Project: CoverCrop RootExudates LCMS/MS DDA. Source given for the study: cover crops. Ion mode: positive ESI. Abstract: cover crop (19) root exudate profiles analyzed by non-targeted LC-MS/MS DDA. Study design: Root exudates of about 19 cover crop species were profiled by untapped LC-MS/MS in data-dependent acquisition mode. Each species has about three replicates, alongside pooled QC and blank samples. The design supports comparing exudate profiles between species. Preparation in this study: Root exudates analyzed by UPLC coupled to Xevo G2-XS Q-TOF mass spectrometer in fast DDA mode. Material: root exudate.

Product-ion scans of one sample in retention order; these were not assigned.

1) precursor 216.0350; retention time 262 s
170.0623:100 143.0735:95 188.0673:78 188.0773:66 142.0652:49 115.0574:49 172.0757:39 144.0893:36 144.0792:33 198.0593:28 134.0991:26 115.0508:16 170.0761:16 134.0933:15 174.0543:13 127.0643:11 116.0529:11 171.0681:10 83.0846:10 144.0717:9 189.0773:9 141.0752:8 171.1080:7 118.0627:7 130.0683:7 127.0562:7 128.0480:7 122.0311:6

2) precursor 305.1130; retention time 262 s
204.1027:100 149.0231:56 112.1125:32 204.9826:26 121.0300:16 186.0912:13 144.0845:13 178.1267:13 224.0788:10 188.1063:9 178.9645:8 206.1206:8 259.1327:7 150.0253:7 121.0235:7 179.9693:6 157.0558:6 114.0597:6 288.1929:6 260.1285:5 259.0600:5 206.0786:4 277.1582:4 205.1075:4 129.0735:4 205.0255:4 91.0530:4 224.0646:4

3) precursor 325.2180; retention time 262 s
196.1332:100 112.1125:92 225.1602:59 307.2369:55 114.0555:50 143.0807:18 97.0287:9 308.2439:9 197.1366:8 83.0866:5 278.2154:4 226.1712:3 115.0564:3 226.1586:2 113.1150:2 226.0492:2 244.0975:2

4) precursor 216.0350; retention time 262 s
188.0718:100 170.0611:73 143.0708:60 188.0643:28 189.0758:26 115.0614:23 171.0501:19 127.0567:19 142.0660:18 171.0738:16 144.0842:14 170.0703:13 172.0764:13 141.0580:13 154.0644:13 128.0708:12 190.0627:12 143.0825:12 142.0716:12 170.1059:11 202.0747:11 88.0393:11 171.0665:11 115.0500:11 144.0389:11 119.0578:11 134.0941:10 134.9561:9

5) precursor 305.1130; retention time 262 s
204.1023:100 112.1119:30 149.0239:30 121.0288:18 186.0963:15 112.1177:13 205.1022:11 204.9814:10 247.1441:7 114.0543:6 224.0726:6 141.0729:6 248.1543:6 178.9631:6 196.1370:6 91.0564:6 259.1400:5 83.0867:5 207.1570:4 84.0426:4 178.9717:4 288.1902:4 176.1072:4 178.1257:4 117.0710:4 107.0509:4 177.1083:4 178.1176:4

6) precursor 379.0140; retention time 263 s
229.0836:100 211.0780:95 229.0959:90 291.1576:65 304.1176:49 167.0837:32 247.0976:31 361.1593:31 149.0326:30 321.1306:29 287.1342:27 206.1129:26 245.0708:23 258.1153:19 298.1390:17 120.0860:16 292.1651:16 251.0985:16 167.0895:16 277.0650:16 251.1752:15 191.0641:15 210.0898:14 335.0714:14 259.1323:14 343.1400:14 276.1005:14 235.1008:14

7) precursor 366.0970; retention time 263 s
307.2397:100 149.0243:57 112.1137:51 285.1567:49 220.9534:37 249.1253:26 207.0654:22 225.1709:22 309.1649:21 129.0522:19 217.1080:18 349.2113:18 206.1239:17 349.1345:16 309.1011:16 228.1539:16 279.1236:15 307.2682:15 265.1374:14 349.1513:13 220.9623:13 150.0282:13 350.1779:13 266.0978:12 178.0513:12 284.0971:12 221.0585:12 253.1125:12

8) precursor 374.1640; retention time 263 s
112.1116:100 204.9858:16 292.1011:13 149.0226:12 213.0221:10 303.1422:8 293.1004:7 333.1404:7 83.0853:7 331.1562:6 113.1180:6 256.1048:6 189.0040:6 347.1724:5 292.1247:5 293.1558:5 245.0928:5 204.9968:5 261.1358:5 288.0396:5 261.1266:5 303.1624:4 357.2197:4 248.1763:4 274.1416:4 242.0618:4 357.1375:4 149.0562:4

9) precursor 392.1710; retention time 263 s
112.1140:100 207.0661:16 305.1342:14 204.9835:14 149.0254:13 375.1378:10 205.9848:9 205.0503:9 352.1494:8 185.0410:8 351.1368:8 374.1682:8 335.1074:7 216.0789:6 293.0974:6 110.0694:6 285.1093:6 289.0862:6 374.1117:6 113.1164:5 350.1731:5 293.0601:5 83.0852:5 246.1107:5 291.1191:5 330.1538:5 264.1933:5 357.1433:5

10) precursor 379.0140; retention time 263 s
229.0856:100 291.1610:63 149.0234:37 321.1307:28 362.1671:26 361.1631:23 304.1200:23 258.1244:22 211.0727:21 317.1763:21 211.0823:20 279.1354:20 287.1252:18 167.0377:18 231.0873:14 155.0519:14 233.0792:14 321.1179:14 262.0416:13 361.2490:13 112.1122:13 361.1434:12 361.1741:12 339.1436:12 210.0931:12 362.1489:11 291.1778:11 276.1019:11

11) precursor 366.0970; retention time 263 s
225.1640:100 285.1469:88 307.2373:65 149.0209:60 112.1112:44 220.9547:36 193.0688:35 284.0877:34 239.0736:32 169.0589:30 305.1797:28 176.9645:28 284.1003:27 167.0433:24 219.1014:22 321.1278:22 349.1766:21 223.1024:21 204.9587:21 279.1136:20 348.1517:20 325.2522:19 286.1081:19 205.1136:18 349.1934:18 134.9618:18 226.1384:18 243.1060:17

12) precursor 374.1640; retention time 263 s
112.1131:100 113.1177:17 374.1593:16 309.1875:13 167.0378:13 293.1954:11 249.1214:11 204.9805:10 245.1081:10 303.1339:10 105.0350:9 248.1791:9 333.1360:8 149.0256:8 278.1229:8 245.0956:7 261.1367:7 329.1332:7 133.1120:7 194.0895:7 207.0669:7 347.1648:7 240.1469:6 303.1606:6 213.0888:6 113.1112:6 157.0618:6 258.1874:6

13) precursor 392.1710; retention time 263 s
112.1133:100 375.1397:35 335.1184:32 351.1452:30 149.0207:29 270.0662:24 113.1163:21 280.1583:21 375.1910:20 352.1534:17 357.1428:17 287.1350:16 206.1229:16 249.0758:15 179.0087:15 305.1742:14 275.1584:14 303.1609:14 305.1297:13 204.9915:13 347.1560:13 207.0585:12 247.1008:12 180.0878:12 181.1469:11 331.1456:11 155.0835:11 100.1145:11

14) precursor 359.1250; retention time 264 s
149.0263:100 255.0643:33 181.0654:27 204.9813:23 209.0658:23 158.0593:19 211.0809:16 143.0499:15 207.0755:15 154.9672:15 318.1328:15 231.0176:14 331.1414:14 167.0360:13 248.0546:13 110.9782:12 341.2036:12 259.1061:11 165.0789:11 271.1553:11 242.0870:10 160.0875:10 181.0770:10 212.0840:10 183.0839:9 155.0897:9 88.0198:9 169.0134:9

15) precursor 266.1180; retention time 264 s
184.0760:100 185.1283:11 185.0794:9 103.0502:8 106.0295:7 140.1077:3

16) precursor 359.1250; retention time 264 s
204.9818:100 149.0250:66 209.0559:28 205.1341:27 255.0608:23 207.0651:22 129.0689:21 260.1221:21 110.9743:20 231.0239:19 157.0447:18 318.1272:16 263.0204:16 359.1212:15 213.0043:15 86.0974:15 209.0661:15 208.0642:14 208.0754:14 255.0738:14 150.0291:13 107.9996:13 278.1624:12 256.0739:12 193.0754:12 154.9648:12 237.1012:12 318.1412:11

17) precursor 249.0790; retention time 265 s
159.0438:100 157.0665:61 185.0618:44 129.0694:42 105.0369:31 105.0301:30 131.0477:26 231.0622:18 141.0718:18 143.0515:17 131.0546:12 128.0620:12 127.0579:12 115.0562:12 117.0777:11 122.0633:10 117.0691:10 203.0714:10 131.0835:9 145.0638:9 77.0417:8 167.1135:8 55.0578:7 91.0599:7 158.0720:7 106.0360:7 144.0589:7 231.1257:7

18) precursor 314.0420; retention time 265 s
114.0928:100 233.0925:29 168.0275:26 168.0357:16 121.1009:12 169.0305:10 140.0369:10 150.0186:7 151.0021:7 233.1267:7 166.1287:7 209.0495:6 232.0967:6 112.1107:5 184.1340:5 115.0944:5 141.1369:4 232.0765:4 138.1315:4 79.0595:4 250.1102:4 229.0578:4 215.1353:3 121.1101:3 83.0894:3 272.1249:3 55.0571:3 273.0992:3

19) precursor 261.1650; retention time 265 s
97.0406:100 179.1214:32 179.1136:21 97.0511:13 98.0416:11 83.0841:10 112.1118:7 180.1349:7 162.0587:7 139.0129:6 220.0427:6 139.0040:6 149.0356:5 149.0216:5 171.0826:5 180.0992:5 194.0888:5 215.1636:5 134.0682:4 117.0734:4 112.0823:4 178.0747:4 123.0580:4 151.0907:4 60.0461:3 79.0311:3 234.0669:3 259.2515:3

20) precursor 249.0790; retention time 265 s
159.0440:100 129.0711:69 105.0333:53 157.0662:48 185.0639:35 131.0534:33 145.0691:18 143.0505:18 141.0782:17 128.0618:13 122.0681:12 117.0714:11 115.0532:10 125.0310:10 153.0240:9 158.0730:8 141.0678:8 106.0363:7 204.1025:6 150.0097:6 203.0787:6 217.0491:5 130.0711:5 163.0570:5 166.0554:5 191.0139:5 131.0840:5 191.0349:5

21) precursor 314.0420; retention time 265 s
114.0917:100 233.0965:22 168.0285:15 232.0963:6 227.0598:6 112.1124:6 149.0231:6 296.1237:6 131.1179:5 233.1070:5 125.0001:5 124.0386:5 115.0938:4 166.1222:4 232.0546:4 138.1291:4 131.0885:4 121.0975:4 215.0863:3 186.0404:3 168.0404:3 167.1301:3 269.1344:3 79.0625:3 83.0851:3 184.1310:3 150.9989:3 214.0336:3

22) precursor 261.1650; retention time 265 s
97.0413:100 179.1196:23 83.0902:11 179.1092:10 83.0849:9 145.0744:8 112.1121:8 180.1104:7 139.0101:6 161.0430:6 180.1204:6 157.0755:5 70.0271:4 134.0921:4 182.1177:4 188.0729:4 201.0479:4 197.0667:3 204.9890:3 234.1030:3 146.1010:3 216.1386:3 145.0620:3 244.1616:3 92.0560:3 187.0602:3 241.1049:3 121.0742:3

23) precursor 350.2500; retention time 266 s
305.1416:100 112.1183:91 333.1696:74 278.2488:66 112.1110:65 293.1416:64 332.2329:60 296.2689:50 268.1698:41 296.2542:38 287.1526:36 154.0802:34 251.1488:34 309.1257:32 333.2204:32 81.0700:31 333.1461:31 150.0354:28 249.2225:28 343.7136:28 260.2372:27 262.1206:27 207.0692:27 206.1584:27 259.1315:27 251.0845:26 235.0886:26 263.1422:26

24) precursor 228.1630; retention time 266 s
112.1115:100 83.0845:41 128.1101:35 112.1056:23 186.1198:23 115.0633:20 100.1111:18 173.1225:15 99.0825:15 212.1421:14 105.0685:13 155.0870:13 115.0519:12 149.0268:12 209.0424:12 126.1281:10 201.1044:10 88.0448:10 151.0766:9 83.0898:9 128.0306:9 95.0870:8 107.0170:8 157.0972:8 201.0537:8 183.0631:8 71.0914:8 77.0375:8

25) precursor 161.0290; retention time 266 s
77.0395:100 105.0337:73 115.0544:46 105.0442:15 103.0515:12 91.0548:9 65.0451:8 116.0600:6 129.0710:6 104.0568:5 145.0755:5 117.0564:4 79.0562:4 105.0665:4 118.0742:4 147.0728:4 130.0681:3 146.0971:3 128.0508:3 131.0493:2 65.0382:2 78.9532:2

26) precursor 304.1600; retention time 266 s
112.1121:100 263.1235:22 163.1201:22 223.1100:22 160.1093:19 141.0657:19 222.1146:18 222.1270:17 113.1238:16 205.1551:15 95.0247:14 141.0348:12 98.0261:11 185.1263:10 287.2117:10 162.1441:9 200.0339:9 123.0978:9 205.0389:9 91.0549:9 149.1099:9 173.0299:9 160.0647:8 95.0181:8 177.1091:8 113.1138:8 204.1063:8 247.0740:8

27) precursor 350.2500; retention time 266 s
333.1760:100 260.2418:97 149.0224:88 296.2586:88 293.1344:82 168.1066:80 112.1138:77 117.0808:71 193.0807:70 109.1108:67 268.1068:63 249.1061:62 278.2587:60 293.1497:56 333.1339:56 288.0733:54 268.1636:53 307.1441:52 119.0864:51 282.0189:51 205.0832:50 141.0722:49 240.1207:49 186.0881:49 237.1034:48 314.2628:46 112.1093:45 262.1495:43

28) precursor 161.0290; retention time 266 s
105.0349:100 77.0372:56 115.0548:45 77.0426:43 103.0547:10 105.0695:7 116.0570:6 91.0577:5 50.0153:5 133.1024:3 91.0635:3 92.0603:3 103.0613:3 106.0340:3 103.0451:3 118.0602:3 143.0661:3 105.0790:3 106.0399:2 106.0471:2 78.0452:2 89.0385:2

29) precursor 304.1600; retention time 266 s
112.1193:100 98.0309:26 95.0235:23 163.1195:22 112.1080:21 97.0373:20 158.0600:19 98.0248:15 223.1046:14 141.0343:13 125.0975:13 219.0237:12 142.0538:12 157.1025:12 222.1721:12 287.2198:12 223.1449:12 83.0849:11 205.1372:11 152.0392:9 129.0708:9 84.0799:9 222.1095:9 70.0725:9 122.0619:9 219.0343:9 189.0541:8 223.1143:8

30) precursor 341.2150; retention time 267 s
112.1121:100 259.1310:35 149.0307:33 301.0780:30 207.0315:27 112.1057:25 172.1369:19 323.2437:19 153.0780:18 324.2512:18 212.1233:18 220.0799:16 100.1189:16 152.0710:16 207.0687:15 323.1669:15 125.0696:14 209.0750:14 110.0673:14 300.0340:14 187.0044:14 260.1320:14 199.1158:13 213.1653:13 283.1727:13 124.1098:13 111.0661:12 161.0681:12
